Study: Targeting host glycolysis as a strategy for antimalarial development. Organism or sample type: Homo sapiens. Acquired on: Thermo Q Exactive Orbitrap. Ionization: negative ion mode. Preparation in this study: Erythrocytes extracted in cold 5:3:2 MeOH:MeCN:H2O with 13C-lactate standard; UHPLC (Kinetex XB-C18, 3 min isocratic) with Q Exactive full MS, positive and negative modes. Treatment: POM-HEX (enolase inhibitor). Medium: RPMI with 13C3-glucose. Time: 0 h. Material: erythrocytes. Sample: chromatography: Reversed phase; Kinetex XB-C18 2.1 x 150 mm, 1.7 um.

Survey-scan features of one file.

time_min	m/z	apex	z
1.52	226.954	1.6e4	-
1.52	194.981	1.5e4	-
1.52	111.946	1.5e4	-
1.52	61.988	1.5e4	-
1.52	87.035	1.4e4	-
1.54	78.984	7.3e6	1
1.54	148.043	9.6e4	-
1.55	60.008	1.1e4	-
1.56	130.086	1.1e7	1
1.56	75.007	6.8e5	-
1.56	180.066	6.1e5	1
1.56	272.099	3.6e5	1
1.56	212.090	2.3e5	-
1.56	228.064	1.7e5	-
1.56	135.030	1.7e5	-
1.56	258.083	7.2e4	-
1.56	170.079	6.2e4	-
1.56	307.047	6.2e4	-
1.56	230.088	5.6e4	-
1.56	288.077	4.5e4	-
1.56	306.049	3.7e4	-
1.56	198.074	3.4e4	-
1.56	373.209	3.3e4	-
1.56	144.065	2.9e4	-
1.56	146.081	2.7e4	-
1.56	354.102	2.3e4	-
1.56	292.071	2.0e4	-
1.56	196.061	1.9e4	-
1.56	248.035	1.9e4	-
1.56	278.044	1.9e4	-
1.56	156.944	1.8e4	-
1.56	155.070	1.1e4	-
1.57	116.927	2.4e6	-
1.57	83.023	1.2e6	-
1.57	74.023	2.7e5	-
1.57	217.020	1.7e4	-
1.57	168.077	1.6e4	-
1.57	160.060	1.4e4	-
1.57	163.039	1.3e4	-
1.57	199.133	1.2e4	-
1.60	156.998	3.9e4	-
1.60	333.951	1.5e4	-
1.60	188.013	1.3e4	-
1.62	83.023	1.2e6	-
1.62	314.980	1.4e4	-
1.63	60.016	2.1e6	-
1.63	176.970	1.2e4	-
1.63	125.023	1.1e4	-
1.65	215.004	1.4e4	-
1.66	68.013	1.4e6	-
1.66	85.003	7.7e5	-
1.66	75.007	7.1e5	-
1.67	254.959	1.5e4	-
1.69	200.173	1.2e4	-
1.70	60.016	1.7e6	-
1.70	136.050	9.5e4	-
1.71	178.050	1.7e4	-
1.74	85.003	8.4e5	-
1.74	72.992	4.4e5	-
1.74	74.023	2.7e5	-
1.74	137.045	1.3e4	-
1.75	61.987	5.0e5	-
1.75	426.022	5.4e4	-
1.75	175.995	1.4e4	-
1.75	88.047	1.1e4	-
1.76	60.016	1.7e6	-
1.77	68.013	1.7e6	-
1.77	83.023	1.4e6	-
1.77	89.023	5.4e5	-
1.77	136.050	9.7e4	-
1.81	168.066	2.8e4	-
1.84	83.023	1.3e6	-
1.84	138.055	1.6e5	1
1.84	60.018	2.5e4	-
1.84	219.007	1.3e4	-
1.85	75.007	8.4e5	-
1.85	98.023	8.1e5	-
1.87	174.946	1.0e4	-
1.88	173.117	1.1e4	-
1.89	60.016	1.5e6	-
1.89	83.023	1.4e6	-
1.89	75.007	8.6e5	-
1.89	72.992	4.8e5	-
1.89	74.023	2.9e5	-
1.92	143.020	1.0e4	-
1.94	161.011	1.9e4	-
1.96	85.003	9.3e5	-
1.97	89.023	5.3e5	-
2.00	123.044	1.1e4	-
2.01	85.003	8.3e5	-
2.01	155.009	1.1e4	-
2.01	212.074	1.1e4	-
2.01	167.082	1.0e4	-
2.03	61.987	4.8e5	-
2.03	136.050	1.1e5	-
2.03	215.042	1.0e4	-
2.06	89.023	5.4e5	-
2.06	237.974	1.3e4	-
2.07	60.018	2.6e4	-
2.07	177.091	1.1e4	-
2.10	83.023	1.4e6	-
2.10	141.016	9.6e5	-
2.10	85.003	9.3e5	-
2.10	75.007	8.7e5	-
2.10	98.023	8.3e5	-
2.15	83.023	1.3e6	-
2.18	147.967	1.0e4	-
2.19	60.016	1.6e6	-
2.20	116.927	1.1e6	-
2.22	85.003	9.0e5	-
2.22	98.023	8.0e5	-
2.22	136.050	1.1e5	-
2.23	83.023	1.4e6	-
2.23	75.007	8.5e5	-
2.23	74.023	3.0e5	-
2.23	152.045	7.4e4	-
2.26	60.016	1.7e6	-
2.26	60.987	1.1e4	-
2.27	91.029	1.2e5	1
2.27	198.051	1.1e4	-
2.31	109.998	1.1e4	-
2.32	72.992	5.1e5	-
2.33	68.013	1.6e6	-
2.33	60.016	1.5e6	-
2.33	147.044	2.6e4	-
2.35	74.023	2.7e5	-
2.37	68.013	1.4e6	-
2.39	83.023	1.4e6	-
2.39	60.016	1.4e6	-
2.39	85.003	9.5e5	-
2.39	74.023	2.8e5	-
2.43	89.023	5.4e5	-
2.44	60.016	1.5e6	-
2.44	137.046	1.3e4	-
2.48	85.003	9.3e5	-
2.48	164.071	5.4e5	1
2.48	246.075	1.4e4	-
2.48	196.061	1.1e4	-
2.50	68.013	1.6e6	-
2.56	75.007	8.7e5	-
2.56	74.023	2.6e5	-
2.56	136.050	1.2e5	-
2.60	60.018	2.5e4	-
2.61	115.022	1.1e4	-
2.63	75.007	8.4e5	-
2.63	98.023	8.3e5	-
2.63	74.023	2.8e5	-
2.67	85.003	9.8e5	-
2.69	83.023	1.3e6	-
2.74	136.050	1.1e5	-
2.75	68.013	1.7e6	-
2.75	60.016	1.5e6	-
2.75	83.023	1.5e6	-
2.75	74.023	2.9e5	-
2.80	60.016	1.3e6	-
2.83	136.050	1.1e5	-
2.90	60.016	1.3e6	-
2.90	68.013	1.3e6	-
2.90	83.024	1.1e6	-
2.91	85.003	9.3e5	-
